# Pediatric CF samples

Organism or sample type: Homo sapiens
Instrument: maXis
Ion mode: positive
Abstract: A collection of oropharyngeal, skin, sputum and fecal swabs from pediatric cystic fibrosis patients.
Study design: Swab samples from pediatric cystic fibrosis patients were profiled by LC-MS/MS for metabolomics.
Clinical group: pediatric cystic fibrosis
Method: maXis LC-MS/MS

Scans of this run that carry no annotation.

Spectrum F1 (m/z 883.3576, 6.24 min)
883.3521|100.0%
95.0473|12.4%
311.1313|12.0%
599.2675|11.8%
824.3416|10.0%
155.0860|9.1%
825.3858|9.1%
337.1829|9.0%
247.1225|8.8%
81.0275|8.8%
176.8342|8.8%
177.0852|8.4%
618.3594|8.3%
312.1316|8.1%
193.1191|8.0%
568.7546|7.9%
715.9167|7.8%
363.1267|7.7%

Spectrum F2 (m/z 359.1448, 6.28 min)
105.0288|100.0%
121.0253|44.3%
163.0726|38.9%
179.0679|11.0%
106.0335|6.2%
164.0755|5.9%
154.9278|4.3%
208.9610|4.2%
190.9537|3.7%
136.9279|3.2%
105.0656|2.9%
107.0419|2.6%
125.0874|2.6%
97.0086|2.5%
163.0314|2.4%
341.2448|2.4%
135.0475|2.3%
135.1147|2.3%

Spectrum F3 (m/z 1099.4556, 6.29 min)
1099.4564|100.0%
381.1395|4.2%
635.3663|3.6%
1040.4530|3.3%
337.0978|3.1%
537.3168|2.9%
598.3203|2.7%
1097.4241|2.7%
417.2377|2.7%
514.2343|2.7%
639.3328|2.6%
193.1175|2.6%
221.1186|2.5%
879.0170|2.4%
838.5084|2.3%
262.1646|2.3%
453.0568|2.3%
799.4343|2.3%

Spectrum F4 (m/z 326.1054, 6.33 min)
149.0561|100.0%
105.0291|65.9%
225.0574|13.1%
150.0597|12.3%
199.0421|9.0%
303.0688|8.8%
311.0733|4.2%
207.0475|4.2%
106.0331|3.4%
226.0578|3.3%
251.0751|3.1%
269.0807|2.8%
305.0752|2.5%
304.0715|2.5%
285.0603|2.3%
200.0453|2.2%
181.0320|2.0%
227.0588|1.7%

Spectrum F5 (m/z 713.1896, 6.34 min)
399.0736|100.0%
417.0835|69.6%
418.0876|19.1%
400.0777|18.6%
389.0888|7.2%
401.0800|6.6%
420.0584|5.5%
337.1051|5.2%
371.0799|5.0%
411.0500|4.8%
419.0912|4.5%
402.0652|4.1%
285.0621|3.6%
338.1029|3.4%
399.3542|2.9%
397.1115|2.6%
215.0167|2.3%
390.0934|2.0%

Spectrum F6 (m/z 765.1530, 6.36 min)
469.0463|100.0%
451.0351|37.9%
470.0497|15.8%
471.0457|8.3%
452.0384|7.7%
669.3299|3.5%
453.0401|3.3%
389.0871|3.0%
373.2246|2.7%
149.0565|2.5%
337.1020|2.4%
466.6896|1.6%
371.0770|1.4%
473.0475|1.4%
459.5405|1.4%
670.3464|1.3%
471.1949|1.3%
472.0450|1.2%

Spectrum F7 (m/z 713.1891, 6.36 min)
399.0733|100.0%
417.0842|63.6%
400.0774|24.6%
418.0844|12.8%
371.0762|9.4%
389.0895|6.4%
411.0578|5.3%
401.0787|5.2%
420.0644|4.8%
149.0558|4.4%
337.1041|4.1%
419.0958|4.0%
285.0599|3.4%
402.0565|3.1%
267.0468|2.8%
215.0168|2.8%
469.0388|2.4%
403.0532|2.3%

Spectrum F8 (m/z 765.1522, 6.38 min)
469.0454|100.0%
451.0354|42.8%
470.0485|19.8%
452.0367|9.0%
471.0442|5.6%
337.1023|3.8%
453.0293|3.2%
669.3294|3.1%
389.0904|2.2%
371.0962|2.2%
451.2699|2.0%
373.2206|2.0%
285.0590|1.9%
345.0620|1.8%
473.0399|1.5%
471.1859|1.2%
595.7245|1.1%
359.2444|1.1%

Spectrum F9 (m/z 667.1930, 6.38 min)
353.0758|100.0%
354.0798|30.4%
373.2238|28.7%
351.1163|17.9%
391.2367|16.2%
355.0755|12.9%
355.2161|11.8%
337.1016|10.9%
665.4337|7.4%
352.1161|3.7%
247.0804|2.9%
392.2391|2.8%
374.2263|2.7%
371.2151|2.6%
351.1733|2.5%
435.0661|2.4%
335.1076|2.0%
355.2748|1.9%

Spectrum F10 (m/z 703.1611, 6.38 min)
407.0546|100.0%
389.0429|26.8%
409.0537|25.3%
408.0577|18.6%
390.0478|6.3%
149.0564|5.4%
410.0540|5.0%
391.0434|4.2%
425.0718|2.9%
389.1920|2.7%
285.0609|2.6%
337.1065|2.2%
249.0444|2.0%
286.0690|1.9%
184.0671|1.7%
177.1102|1.7%
406.7812|1.7%
371.0821|1.7%

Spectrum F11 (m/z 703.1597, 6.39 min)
407.0550|100.0%
389.0454|26.3%
409.0511|25.0%
408.0586|17.1%
391.0408|7.1%
390.0478|5.4%
285.0614|4.3%
163.0727|4.1%
410.0595|3.8%
215.0173|3.5%
149.0572|3.3%
385.0958|3.0%
425.0640|2.5%
386.0948|2.4%
337.1027|2.1%
384.0956|1.9%
392.0418|1.9%
273.2403|1.9%

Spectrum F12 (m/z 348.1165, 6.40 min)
149.0561|100.0%
105.0293|46.1%
163.0701|31.2%
295.0941|14.8%
105.0632|9.3%
209.9859|9.3%
165.0726|9.0%
269.0897|9.0%
145.0466|8.9%
149.1251|8.4%
109.0602|7.8%
94.0372|7.6%
123.0045|7.4%
118.0582|6.9%
227.0566|6.3%
142.0193|6.1%
315.2088|5.9%
254.9983|5.7%

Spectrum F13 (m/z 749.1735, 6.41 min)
453.0677|100.0%
435.0556|98.0%
355.1032|28.9%
437.0547|23.4%
436.0566|22.5%
454.0730|22.0%
329.0846|17.5%
455.0762|16.2%
356.1054|15.0%
337.1016|14.5%
433.0706|11.9%
455.0055|9.5%
456.0656|9.1%
149.0543|8.7%
311.0764|8.1%
331.0427|7.4%
331.0871|7.0%
433.2335|6.8%

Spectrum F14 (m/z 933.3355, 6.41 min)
619.2223|100.0%
620.2260|38.6%
637.2203|14.7%
638.2335|9.8%
619.3325|6.7%
756.4392|6.2%
874.4451|6.1%
279.1870|5.7%
637.9113|5.7%
164.9163|5.6%
622.2168|5.6%
639.2170|5.6%
621.2432|5.6%
621.2006|5.5%
723.9119|5.5%
235.9046|5.4%
620.8397|5.4%
491.3078|5.3%

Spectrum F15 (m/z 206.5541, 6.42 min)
105.0291|100.0%
197.0091|41.0%
178.9964|27.9%
202.0118|23.1%
160.9877|11.7%
147.9789|11.3%
199.0426|10.8%
184.0020|7.9%
106.0357|7.7%
125.9659|6.2%
201.0002|5.4%
79.0509|5.4%
100.9780|5.3%
116.9812|4.9%
149.0645|4.5%
165.9888|4.3%
131.0639|4.0%
127.0700|3.8%

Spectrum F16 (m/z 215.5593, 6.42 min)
105.0287|100.0%
197.0098|68.6%
160.9865|29.7%
147.9779|18.1%
202.0144|18.1%
178.9990|16.5%
199.0433|12.6%
106.0343|12.2%
118.9768|8.7%
92.9957|8.5%
105.0492|8.1%
198.0997|7.7%
203.0147|7.2%
161.9893|6.8%

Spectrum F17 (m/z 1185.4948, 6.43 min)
1185.4957|100.0%
337.1005|15.1%
383.2392|10.4%
743.3597|7.5%
719.4307|6.3%
209.1347|5.6%
624.3233|5.5%
503.2807|5.4%
683.3470|5.4%
746.3878|5.3%
813.7695|5.1%
557.1140|5.0%
607.3513|4.5%
325.1876|4.4%
231.1331|4.4%
1105.4703|4.2%
466.2205|4.2%
828.2781|4.1%

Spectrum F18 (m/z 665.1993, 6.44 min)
337.1022|100.0%
353.0755|21.9%
338.1030|18.5%
149.0572|5.3%
339.1058|4.1%
371.2094|3.0%
373.2287|3.0%
351.0838|2.8%
369.1950|2.4%
355.0914|1.8%
351.2096|1.6%
351.1183|1.6%
354.0801|1.6%
150.0535|1.4%
663.4102|1.2%
352.0836|1.2%
338.2354|1.2%
367.1773|1.2%

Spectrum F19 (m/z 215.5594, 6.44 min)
105.0292|100.0%
197.0091|82.2%
178.9986|50.2%
160.9853|35.4%
117.0013|13.6%
183.9980|11.2%
180.0008|10.7%
147.9780|10.2%
161.9857|8.9%
202.0140|8.9%
198.0122|7.8%
179.9751|7.7%
180.9932|6.1%
165.9920|5.4%
179.1988|4.4%
97.9622|4.4%
160.9523|4.3%

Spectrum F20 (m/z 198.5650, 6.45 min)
105.0286|100.0%
181.0294|59.9%
119.0295|40.6%
182.0356|21.3%
95.0704|20.6%
189.0398|19.8%
173.0230|15.3%
178.9749|14.3%

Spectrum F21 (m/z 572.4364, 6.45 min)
337.1046|100.0%
261.1062|31.7%
149.0552|18.9%
338.1009|7.3%
259.0948|5.1%
133.0799|4.7%
221.1618|3.8%
118.0742|3.8%
260.1140|3.3%
150.0620|3.2%
259.1297|3.0%
569.1960|3.0%
428.1270|2.9%
285.0677|2.9%
313.1023|2.8%
521.2542|2.8%
179.1730|2.7%
189.1074|2.7%

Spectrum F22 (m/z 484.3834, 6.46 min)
149.0561|100.0%
105.0288|43.6%
459.1283|40.8%
355.0997|21.3%
326.1064|17.4%
460.1315|15.7%
461.1258|11.1%
150.0583|9.9%
329.0847|8.1%
303.0687|6.3%
356.1064|6.1%
330.0892|5.2%
225.0570|5.1%
327.1071|4.9%
106.0329|3.7%
331.0768|3.4%
462.1400|3.0%
199.0413|2.9%

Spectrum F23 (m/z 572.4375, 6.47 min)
337.1017|100.0%
261.1068|36.4%
149.0562|11.9%
133.0819|9.0%
338.1035|5.4%
259.0900|5.0%
371.0757|3.0%
99.1249|2.4%
262.1112|2.3%
229.2179|2.1%
271.0812|2.1%
437.2012|2.0%
277.0894|2.0%
405.0548|1.9%
99.0430|1.8%
276.0920|1.8%
562.4034|1.8%
400.0877|1.8%

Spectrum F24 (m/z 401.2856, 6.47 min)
401.2841|100.0%
105.0293|15.8%
215.0208|12.8%
149.0584|11.5%
285.0656|6.0%
267.0551|5.6%
216.0244|4.4%
355.2147|4.4%
197.0202|4.0%
97.0590|3.8%
91.0498|3.4%
180.0025|3.3%
233.0345|3.3%
303.2411|3.2%
399.1790|3.1%
187.0379|3.0%
169.1412|3.0%
176.1387|2.7%

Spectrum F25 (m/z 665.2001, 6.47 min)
337.1025|100.0%
353.0758|75.3%
338.1067|21.9%
373.2267|9.8%
354.0801|9.7%
351.1165|7.3%
351.0774|7.1%
334.0926|6.3%
391.2344|4.4%
351.2069|3.6%
348.1101|3.4%
339.2485|3.2%
149.0535|3.0%
133.0822|2.6%
525.1839|2.5%
349.1930|2.5%
355.2171|2.4%
339.1053|2.2%

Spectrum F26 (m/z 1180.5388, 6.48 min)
803.3862|100.0%
683.3344|79.1%
743.3606|62.9%
623.3170|57.8%
1180.5375|56.2%
863.3976|51.6%
337.1108|49.2%
744.3672|45.6%
503.2744|42.4%
923.4310|39.6%
983.4417|36.8%
563.2982|34.1%
1043.4586|31.3%
804.3881|29.3%
1103.4740|28.9%
805.3846|28.5%
1125.4592|27.5%
83.0420|24.3%

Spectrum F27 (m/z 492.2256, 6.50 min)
334.0933|100.0%
149.0559|18.6%
105.0288|17.8%
489.3398|16.0%
335.0965|11.9%
490.3421|11.6%
475.1057|9.2%
326.1566|5.3%
389.0893|4.8%
371.0775|4.0%
336.0923|3.7%
476.1129|3.3%
285.0626|2.8%
106.0281|1.9%
335.1706|1.8%
286.0634|1.6%
273.0677|1.5%
479.0976|1.5%

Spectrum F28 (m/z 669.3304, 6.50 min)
373.2222|100.0%
337.0999|94.0%
353.0750|52.7%
391.2336|49.3%
338.1047|28.9%
355.2107|25.7%
374.2264|21.7%
339.2451|14.9%
399.0725|14.2%
354.0799|12.3%
669.3323|9.9%
355.2787|8.7%
371.2153|7.1%
351.2102|6.6%
369.1943|6.4%
355.1723|6.3%
339.1104|5.9%
417.0848|5.7%

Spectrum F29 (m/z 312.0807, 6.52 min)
149.0565|100.0%
105.0285|37.5%
215.0194|2.6%
197.0089|2.1%
150.0701|1.4%
121.0934|1.2%
123.1119|1.1%
247.0830|1.0%

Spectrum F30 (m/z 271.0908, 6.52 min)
105.0304|100.0%
149.0569|80.4%
93.0654|16.4%
106.0306|14.0%
215.0169|13.0%
197.0096|12.2%
151.0749|9.2%
181.0425|8.8%
172.0903|8.1%
149.0055|7.3%
192.8728|7.3%
135.0441|7.0%
161.1255|7.0%
233.0270|6.8%
77.0326|6.4%
226.0865|6.0%
100.9843|5.8%
148.0786|5.4%

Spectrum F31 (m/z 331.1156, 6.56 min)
149.0561|100.0%
105.0289|79.7%
121.0246|41.0%
165.0511|17.2%
150.0598|9.2%
106.0331|4.1%
122.0272|3.8%
166.0533|2.9%
215.0157|1.4%

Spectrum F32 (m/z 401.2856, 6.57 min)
401.2843|100.0%
345.1397|22.9%
199.0406|11.2%
215.0166|10.8%
147.0360|10.2%
149.0573|8.8%
399.3112|8.0%
282.2718|7.0%
197.0080|6.8%
346.1396|6.3%
178.9945|6.2%
201.0468|6.1%
301.0535|5.8%
283.2779|5.4%
241.0342|5.3%
163.0740|5.3%
263.1126|5.2%
258.0663|5.1%

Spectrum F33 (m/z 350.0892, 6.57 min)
233.0762|100.0%
149.0557|92.3%
165.0501|89.1%
121.0244|63.2%
105.0286|38.0%
166.0544|18.9%
122.0268|5.0%
207.0470|4.7%
150.0561|4.4%
195.1176|3.9%
77.0342|3.4%
147.0442|3.4%
133.0733|3.3%
121.0509|3.2%
151.0911|3.1%
285.0611|3.0%
159.0448|2.9%
139.0364|2.9%

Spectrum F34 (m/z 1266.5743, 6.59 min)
1266.5791|100.0%
769.3793|74.2%
337.0983|67.3%
709.3614|56.9%
1189.5426|52.0%
649.3273|51.8%
829.3997|43.1%
949.4393|35.1%
830.4268|34.9%
401.2018|33.8%
1129.5027|33.5%
1130.5253|32.0%
890.4084|29.3%
770.4039|29.1%
830.3810|28.9%
950.4429|28.4%
1070.4980|28.0%
391.2306|27.6%

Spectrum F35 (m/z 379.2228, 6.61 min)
175.0119|100.0%
193.0216|10.7%
176.0119|10.5%
251.0996|9.5%
249.0693|9.4%
147.0152|9.0%
140.8965|8.0%
233.1393|8.0%
105.0224|7.9%
161.1354|6.9%
175.0411|6.8%
95.0797|6.7%
133.0601|6.7%
156.9747|6.5%
279.2346|6.3%
135.0325|6.3%
253.0572|5.9%
201.0964|5.9%

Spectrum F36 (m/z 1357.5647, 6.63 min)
1357.5701|100.0%
337.1002|13.7%
978.4141|5.1%
167.0828|4.8%
1216.5504|4.8%
899.4567|4.4%
855.4113|4.3%
1352.6060|4.3%
337.4034|3.9%
1354.8623|3.8%
351.1762|3.7%
1003.0502|3.7%
556.3259|3.7%
253.1401|3.6%
159.1131|3.5%
423.1477|3.5%
1019.5576|3.5%
936.1415|3.4%

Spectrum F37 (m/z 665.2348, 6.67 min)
351.1179|100.0%
337.1028|52.4%
352.1212|18.2%
338.1055|10.7%
345.1768|2.8%
353.1241|2.7%
335.1233|1.4%
323.1891|1.3%
339.1061|1.1%

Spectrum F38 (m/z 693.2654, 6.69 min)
365.1341|100.0%
351.1176|67.9%
366.1385|14.3%
352.1212|10.5%
337.1089|4.5%
367.1424|4.2%
239.1435|2.4%
121.0608|2.3%
166.0896|2.1%
163.0746|2.1%
367.0880|1.8%
163.1071|1.7%
149.0525|1.6%
133.0824|1.5%
253.1320|1.5%
178.1110|1.4%
80.0512|1.4%
222.1393|1.4%

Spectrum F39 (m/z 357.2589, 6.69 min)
105.0300|100.0%
163.0715|56.5%
149.0569|21.7%
177.0859|20.5%
91.0507|11.8%
227.1569|10.4%
187.0061|9.7%
213.0566|9.7%
147.9855|9.2%
229.1209|9.1%
247.0201|8.9%
121.0957|8.7%
206.0194|8.5%
296.2627|8.3%
258.9168|8.2%
98.9782|8.0%
210.0897|8.0%
205.0138|7.8%

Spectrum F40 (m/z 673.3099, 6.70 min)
345.1771|100.0%
351.1183|16.7%
163.0725|10.8%
346.1796|9.8%
149.0559|6.6%
289.1162|4.5%
347.1901|2.6%
352.1227|2.3%
177.1054|1.8%
164.0778|1.4%
133.0814|1.1%
163.1102|1.0%

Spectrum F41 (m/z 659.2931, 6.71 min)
345.1774|100.0%
149.0545|21.3%
337.1048|15.4%
346.1820|11.7%
351.1193|9.9%
163.0710|8.9%
289.1178|6.8%
335.1252|3.6%
329.1335|3.1%
323.1951|2.9%
247.2018|2.7%
291.2256|2.5%
119.0467|2.3%
347.1895|2.3%
105.0292|2.3%
338.1026|2.2%
191.1048|1.9%
164.0727|1.9%

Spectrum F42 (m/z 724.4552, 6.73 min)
133.0830|100.0%
409.1243|88.5%
177.1083|76.5%
89.0529|64.2%
351.1195|51.0%
221.1345|48.7%
397.1242|42.7%
175.0916|29.5%
309.1891|28.0%
255.1543|25.0%
291.2292|24.5%
209.1132|22.0%
155.0973|21.8%
495.2615|21.2%
407.1451|21.2%
333.2090|21.0%
219.1171|20.9%
149.0927|18.8%

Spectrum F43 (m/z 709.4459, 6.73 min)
365.1339|100.0%
177.1079|60.4%
337.1041|56.7%
291.2305|50.0%
133.0823|47.7%
221.1381|31.5%
397.1246|29.6%
175.0939|27.9%
89.0539|25.1%
451.2238|23.1%
166.0861|23.0%
407.2016|22.5%
283.1686|19.9%
366.1322|17.5%
146.0910|16.0%
353.2146|13.3%
191.1036|13.1%
371.2215|12.5%

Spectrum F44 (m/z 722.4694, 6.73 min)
177.1106|100.0%
133.0823|79.6%
409.1215|77.0%
291.2316|58.3%
247.2016|31.4%
221.1363|30.2%
337.1041|26.3%
335.2548|24.5%
131.0636|20.5%
89.0534|19.7%
351.1173|19.2%
495.2521|19.0%
407.1474|18.7%
542.2315|17.7%
254.1447|16.8%
166.0849|15.3%
188.0990|15.1%
289.2086|15.0%

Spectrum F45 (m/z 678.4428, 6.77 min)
365.1338|100.0%
337.1026|55.2%
133.0825|27.4%
177.1098|21.7%
366.1359|17.9%
291.2285|13.7%
338.1085|11.0%
221.1346|10.3%
451.2268|7.6%
188.1011|7.1%
247.2055|6.1%
89.0551|5.9%
292.2325|5.2%
199.1220|4.0%
407.2048|3.7%
367.1381|3.4%
219.1179|3.3%
209.1142|3.3%

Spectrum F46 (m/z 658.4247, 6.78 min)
347.1570|100.0%
133.0820|98.1%
177.1099|74.0%
291.2293|54.5%
247.2029|35.1%
345.1768|28.1%
337.1020|24.1%
221.1335|20.8%
89.0537|18.7%
637.7004|17.6%
283.1690|15.7%
451.2289|13.5%
292.2367|12.7%
165.0845|12.7%
178.1100|11.1%
121.0617|10.6%
199.1245|10.6%
134.0875|9.5%

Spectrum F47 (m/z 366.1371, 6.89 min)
366.1373|100.0%
105.0283|71.3%
163.0701|45.3%
197.0113|19.3%
293.1403|18.7%
189.0026|17.6%
183.0578|17.2%
160.9860|16.8%
253.0132|16.2%
215.0146|15.4%
151.0664|14.6%
199.0509|14.1%
348.3294|13.9%
225.1201|12.7%
106.0348|12.5%
184.1176|12.5%
240.0175|12.5%
181.0045|11.9%

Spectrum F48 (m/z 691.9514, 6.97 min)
133.0826|100.0%
177.1086|87.8%
291.2282|86.6%
247.2036|39.1%
658.3847|36.8%
337.1044|33.7%
165.0857|31.4%
221.1340|30.2%
175.0924|26.2%
658.8865|22.1%
292.2345|21.2%
335.2563|17.3%
209.1146|16.5%
191.1049|15.0%
243.1478|14.9%
573.1743|13.9%
199.1199|13.2%
283.1664|13.0%

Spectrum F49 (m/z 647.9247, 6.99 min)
133.0825|100.0%
337.1018|86.6%
291.2294|70.6%
177.1095|64.7%
614.3609|37.4%
247.2036|32.3%
221.1355|29.8%
175.0933|19.4%
614.8586|19.3%
89.0541|15.1%
165.0854|14.9%
131.0656|14.1%
191.1046|12.2%
87.0394|11.3%
625.3489|10.5%
121.0606|10.3%
407.2004|10.2%
335.2560|9.9%

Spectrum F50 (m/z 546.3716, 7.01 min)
133.0824|100.0%
163.0717|69.2%
177.1088|67.6%
291.2285|64.0%
247.2023|55.6%
165.0863|32.3%
121.0600|28.0%
89.0560|24.2%
149.0569|21.1%
221.1369|18.8%
283.1725|15.3%
166.0882|13.9%
407.1987|13.4%
451.2268|12.1%
209.1153|11.1%
175.0929|11.0%
164.0762|10.8%
265.1614|10.8%

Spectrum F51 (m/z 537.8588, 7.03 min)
133.0816|100.0%
247.2018|49.0%
291.2292|45.0%
364.1255|40.7%
177.1081|37.9%
163.0723|33.3%
165.0869|28.6%
363.1287|27.3%
121.0625|25.6%
147.0747|17.0%
362.1245|15.4%
504.1399|13.9%
507.1205|13.4%
221.1345|12.4%
209.1135|12.3%
365.1334|11.8%
164.0765|11.5%
175.0924|11.3%

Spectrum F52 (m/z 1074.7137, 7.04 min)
1074.7135|100.0%
133.0824|28.2%
291.2301|20.7%
177.1083|13.3%
1057.6901|7.8%
175.0961|7.5%
1058.6896|6.6%
219.1191|5.4%
247.2031|5.2%
131.0626|5.2%
274.2221|4.0%
87.0396|3.8%
89.0536|3.7%
221.1351|3.4%
292.2331|3.3%
255.1599|3.1%
147.0778|3.0%
353.2206|2.8%

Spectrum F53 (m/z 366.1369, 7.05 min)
366.1362|100.0%
105.0286|56.7%
106.0329|7.8%
219.0153|5.6%
164.9780|5.3%
243.0899|5.3%
163.0726|4.5%
164.0706|4.2%
167.0809|4.2%
119.0848|3.7%
199.0156|3.4%
356.0325|3.2%
244.0952|3.2%
217.0267|3.1%
107.0802|3.0%
243.1256|2.8%
150.0820|2.8%
91.0486|2.8%

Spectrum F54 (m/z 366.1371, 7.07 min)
366.1354|100.0%
105.0280|82.8%
243.0956|47.1%
106.0335|19.4%
165.0763|6.7%
107.0815|6.0%
107.0367|5.8%
224.9825|5.5%
161.0236|5.2%
163.0716|4.7%
79.0529|4.5%
145.0565|4.5%
106.0734|4.3%
98.9765|4.1%
107.0531|4.1%
241.0279|3.9%
105.0690|3.8%
335.1827|3.8%

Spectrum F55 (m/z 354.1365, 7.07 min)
105.0294|100.0%
163.0723|41.5%
199.0425|12.4%
303.0677|9.8%
343.0996|5.3%
106.0315|4.8%
239.0714|3.6%
325.0890|3.3%
281.0999|2.5%
304.0711|2.3%
181.0321|2.1%
263.0891|2.1%
344.1031|2.1%
163.0199|2.1%
145.0630|2.0%
200.0429|2.0%
201.0364|1.9%
345.0932|1.9%

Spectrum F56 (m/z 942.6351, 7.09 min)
942.6353|100.0%
291.2307|41.6%
133.0820|26.5%
177.1098|25.2%
925.6021|19.1%
247.2041|12.6%
926.6169|9.0%
219.1193|8.9%
335.2599|8.3%
175.0944|7.4%
309.1855|7.2%
353.2173|7.1%
165.0861|6.5%
292.2332|6.1%
927.6154|5.4%
265.1596|5.4%
317.2446|5.3%
89.0577|5.1%

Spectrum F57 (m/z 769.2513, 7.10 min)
427.1040|100.0%
445.1154|39.6%
428.1080|27.6%
365.1334|8.1%
446.1154|7.6%
133.0821|6.0%
399.1085|6.0%
429.1152|5.4%
366.1356|3.3%
163.0714|3.0%
381.0949|2.9%
323.0744|2.5%
417.1205|2.4%
447.1207|2.3%
91.0503|2.2%
430.0781|2.0%
446.0574|1.8%
427.2022|1.7%

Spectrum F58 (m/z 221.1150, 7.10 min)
105.0286|100.0%
215.0225|23.4%
202.0172|16.3%
184.0029|15.8%
105.0485|12.5%
197.0106|11.4%
160.9839|10.5%
179.0024|9.8%
148.1084|8.5%
149.0104|7.9%
199.0455|7.4%
119.0821|7.2%
147.9750|7.1%
165.9905|7.0%
181.0253|5.6%
215.0548|5.4%
198.0101|5.3%
106.0336|5.2%

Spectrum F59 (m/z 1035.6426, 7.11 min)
1035.6410|100.0%
691.3129|37.3%
692.3304|17.2%
693.3122|16.1%
709.3253|12.9%
1031.6953|11.9%
177.1107|7.1%
710.3309|5.4%
369.2058|5.1%
694.3132|4.9%
1033.6741|4.8%
1032.7023|4.7%
133.0825|4.2%
738.2952|3.6%
711.3198|3.5%
479.0790|3.5%
411.3178|3.2%
562.1821|3.2%

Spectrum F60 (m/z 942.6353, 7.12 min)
942.6356|100.0%
291.2297|29.6%
133.0821|29.5%
177.1080|20.4%
365.1369|12.9%
925.6173|12.6%
247.2018|11.0%
175.0928|10.7%
926.6127|7.4%
335.2563|7.4%
222.1369|6.6%
397.2424|6.2%
292.2315|6.1%
221.1346|6.1%
353.2110|6.1%
117.0870|6.0%
289.2535|5.7%
89.0522|5.5%
